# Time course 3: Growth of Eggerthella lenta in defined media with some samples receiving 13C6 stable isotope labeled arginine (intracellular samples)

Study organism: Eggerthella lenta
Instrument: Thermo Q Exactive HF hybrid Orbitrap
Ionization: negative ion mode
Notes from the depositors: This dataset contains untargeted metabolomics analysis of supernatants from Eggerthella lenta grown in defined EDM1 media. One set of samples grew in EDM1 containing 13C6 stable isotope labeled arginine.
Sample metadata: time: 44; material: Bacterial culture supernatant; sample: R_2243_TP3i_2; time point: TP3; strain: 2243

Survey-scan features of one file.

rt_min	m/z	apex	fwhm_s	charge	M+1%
8.19	142.9439	4.9e4	6	-	-
8.19	478.0749	4.1e4	4	-	-
8.19	173.0931	3.2e4	3	-	-
8.19	100.9530	3.1e4	9	-	-
8.19	304.0530	2.8e4	4	-	-
8.19	288.9368	2.8e4	3	-	-
8.19	431.0614	2.7e4	4	-	-
8.19	198.9792	2.7e4	4	-	-
8.19	362.8758	2.7e4	6	-	-
8.19	293.1761	2.3e4	13	-	-
8.19	329.0032	2.3e4	4	-	-
8.19	149.0455	2.2e4	5	-	-
8.19	156.9836	2.2e4	4	-	-
8.19	85.9466	1.8e4	6	-	-
8.19	128.9285	1.8e4	6	-	-
8.19	84.9387	1.7e4	6	-	-
8.19	156.9760	1.6e4	3	-	-
8.19	64.7453	1.5e4	3	-	-
8.19	212.1338	1.5e4	15	-	-
8.19	114.9494	1.4e4	4	-	-
8.19	205.0329	1.4e4	4	-	-
8.19	215.9810	1.3e4	7	-	-
8.19	339.0037	1.2e4	6	-	-
8.20	254.0259	1.6e5	6	1	8
8.20	130.0509	1.5e5	14	-	-
8.20	186.9340	1.3e5	5	-	-
8.20	114.9341	1.1e5	59	-	-
8.20	304.9846	9.4e4	4	-	-
8.20	405.0217	9.1e4	5	-	-
8.20	257.9689	8.8e4	7	1	13
8.20	72.0091	8.6e4	4	-	-
8.20	203.9367	7.7e4	5	-	-
8.20	147.0299	7.6e4	4	-	-
8.20	157.9312	7.4e4	6	-	-
8.20	327.0054	7.2e4	5	-	-
8.20	409.0792	7.1e4	3	-	-
8.20	238.0100	6.9e4	6	-	-
8.20	256.9848	6.2e4	3	-	-
8.20	119.0479	6.0e4	4	-	-
8.20	249.9422	4.9e4	5	-	-
8.20	143.9520	4.7e4	6	-	-
8.20	262.9734	4.6e4	6	-	-
8.20	201.9731	4.3e4	4	-	-
8.20	325.9976	3.8e4	3	-	-
8.20	410.0869	3.7e4	4	-	-
8.20	178.0066	3.6e4	6	-	-
8.20	202.0126	3.3e4	5	-	-
8.20	341.0299	3.0e4	4	-	-
8.20	291.9364	3.0e4	4	-	-
8.20	267.9529	2.9e4	4	-	-
8.20	275.0655	2.9e4	4	-	-
8.20	292.0165	2.8e4	4	-	-
8.20	216.0280	2.7e4	4	-	-
8.20	335.0390	2.6e4	4	-	-
8.20	305.9976	2.6e4	6	-	-
8.20	272.9950	2.5e4	4	-	-
8.20	271.0162	2.3e4	6	-	-
8.20	480.0756	2.2e4	4	-	-
8.20	137.0357	2.1e4	65	-	-
8.20	212.9894	2.0e4	4	-	-
8.20	141.0306	1.8e4	34	-	-
8.20	132.0666	1.7e4	6	-	-
8.20	275.9696	1.7e4	3	-	-
8.20	165.0225	1.7e4	17	-	-
8.20	422.0124	1.6e4	7	-	-
8.20	189.8891	1.6e4	6	-	-
8.20	546.0620	1.6e4	4	-	-
8.20	113.9414	1.6e4	6	-	-
8.20	293.0290	1.5e4	4	-	-
8.20	394.9927	1.5e4	4	-	-
8.20	97.9466	1.4e4	4	-	-
8.20	165.0191	1.4e4	4	-	-
8.20	238.0681	1.4e4	5	-	-
8.20	499.0484	1.4e4	4	-	-
8.20	356.0248	1.4e4	3	-	-
8.20	332.0322	1.2e4	3	-	-
8.20	209.9442	1.2e4	7	-	-
8.22	111.0200	1.5e5	71	-	-
8.22	138.9706	9.2e4	4	-	-
8.22	140.9861	3.5e4	53	-	-
8.22	94.9807	3.5e4	21	-	-
8.22	326.9666	3.0e4	6	-	-
8.22	188.8877	2.5e4	9	-	-
8.22	184.8898	2.2e4	9	-	-
8.22	98.9545	2.2e4	5	-	-
8.22	256.0859	1.7e4	4	-	-
8.22	154.9283	1.6e4	15	-	-
8.22	214.0388	1.6e4	4	-	-
8.22	128.0617	1.4e4	19	-	-
8.22	243.9972	1.4e4	7	-	-
8.22	84.0091	1.4e4	8	-	-
8.22	215.9497	1.3e4	5	-	-
8.22	124.9550	1.2e4	22	-	-
8.23	204.0320	3.9e4	6	-	-
8.23	100.9365	2.5e4	4	-	-
8.23	296.9615	2.1e4	6	-	-
8.23	158.9391	1.5e4	10	-	-
8.23	182.0570	1.3e4	3	-	-
8.24	322.0133	3.9e4	10	-	-
8.24	204.9321	1.7e4	8	-	-
8.24	280.9714	1.2e4	5	-	-
8.24	206.9060	1.2e4	20	-	-
8.25	91.0194	5.3e4	13	-	-
8.25	263.9815	4.5e4	8	-	-
8.25	61.9970	2.9e4	7	-	-
8.25	331.9690	2.7e4	10	-	-
8.25	285.9633	2.6e4	7	-	-
8.25	115.9153	1.8e4	4	-	-
8.25	312.9562	1.7e4	8	-	-
8.25	265.9818	1.7e4	8	-	-
8.25	117.0422	1.6e4	13	-	-
8.25	427.0035	1.2e4	4	-	-
8.25	390.0013	1.2e4	8	-	-
8.26	353.9509	1.6e4	8	-	-
8.28	177.9031	9.6e4	21	-	-
8.28	159.0775	8.1e4	4	-	-
8.28	240.8710	2.4e4	19	-	-
8.28	294.8311	2.3e4	17	-	-
8.28	224.9087	2.0e4	17	-	-
8.28	91.0000	1.6e4	8	-	-
8.28	174.8872	1.2e4	19	-	-
8.31	273.8912	8.9e4	17	-	-
8.31	234.8723	1.3e4	28	-	-
8.33	113.9263	1.4e5	6	-	-
8.33	219.9551	7.5e4	4	-	-
8.33	223.9087	7.2e4	21	-	-
8.33	197.9632	6.8e4	18	-	-
8.33	316.9094	4.0e4	16	-	-
8.33	156.9473	3.5e4	3	-	-
8.33	241.0808	2.9e4	3	-	-
8.33	231.9931	2.4e4	7	-	-
8.33	121.9440	2.3e4	16	-	-
8.33	258.0708	2.0e4	2	-	-
8.33	112.9637	2.0e4	10	-	-
8.33	274.8912	1.9e4	11	-	-
8.33	178.9033	1.8e4	19	-	-
8.34	173.0932	1.5e5	4	-	-
8.34	180.9731	4.3e4	16	-	-
8.34	135.8948	3.0e4	21	-	-
8.34	91.0069	2.8e4	13	-	-
8.34	115.9253	2.3e4	10	-	-
8.34	264.8821	2.2e4	17	-	-
8.34	221.9556	1.6e4	4	-	-
8.34	216.8768	1.5e4	14	-	-
8.34	189.9317	1.2e4	19	-	-
8.35	245.1146	3.1e4	3	-	-
8.35	147.0000	2.4e4	7	-	-
8.35	91.0004	2.0e4	10	-	-
8.35	144.9568	1.6e4	7	-	-
8.35	113.0087	1.5e4	7	-	-
8.35	115.9160	1.5e4	10	-	-
8.38	387.1148	2.5e4	5	-	-
8.38	404.1051	1.7e4	5	-	-
8.38	101.9809	1.6e4	19	-	-
8.38	132.9002	1.5e4	19	-	-
8.39	132.8679	8.1e4	12	-	-
8.39	115.8986	4.1e4	8	-	-
8.39	102.9569	3.6e4	15	-	-
8.39	146.9345	2.5e4	9	-	-
8.39	219.8455	2.0e4	9	-	-
8.39	336.8591	1.3e4	12	-	-
8.40	96.9697	1.5e5	5	-	-
8.40	163.8974	7.9e4	21	-	-
8.40	315.8336	2.9e4	10	-	-
8.40	285.9089	2.3e4	19	-	-
8.40	265.8510	2.2e4	10	-	-
8.40	275.8799	1.4e4	18	-	-
8.41	257.8194	5.8e4	7	-	-
8.41	335.8913	3.4e4	16	-	-
8.41	199.8511	2.9e4	20	-	-
8.41	259.8164	2.2e4	7	-	-
8.41	160.8420	2.0e4	17	-	-
8.41	267.8482	1.7e4	10	-	-
8.41	112.9644	1.5e4	13	-	-
8.41	325.0174	1.5e4	3	-	-
8.41	221.8426	1.4e4	10	-	-
8.41	225.8975	1.4e4	19	-	-
8.43	339.0812	8.3e4	4	-	-
8.43	215.8768	6.9e4	17	-	-
8.43	255.8224	6.5e4	7	-	-
8.43	417.0246	2.8e4	4	-	-
8.43	317.8304	2.3e4	10	-	-
8.43	439.0065	2.3e4	3	-	-
8.43	325.8625	1.9e4	15	-	-
8.43	300.9205	1.3e4	25	-	-
8.43	172.8679	1.2e4	11	-	-
8.43	239.8715	1.2e4	18	-	-
8.44	214.8799	4.3e4	16	-	-
8.44	187.8611	4.3e4	8	-	-
8.44	174.9561	3.3e4	20	-	-
8.44	146.9231	2.2e4	11	-	-
8.44	243.8995	2.1e4	9	-	-
8.44	169.8340	2.0e4	6	-	-
8.44	136.9098	1.8e4	14	-	-
8.44	167.8368	1.8e4	6	-	-
8.44	159.8869	1.4e4	14	-	-
8.44	240.9111	1.4e4	18	-	-
8.44	194.8978	1.3e4	20	-	-
8.44	200.8590	1.3e4	7	-	-
8.45	248.9606	4.6e4	15	-	-
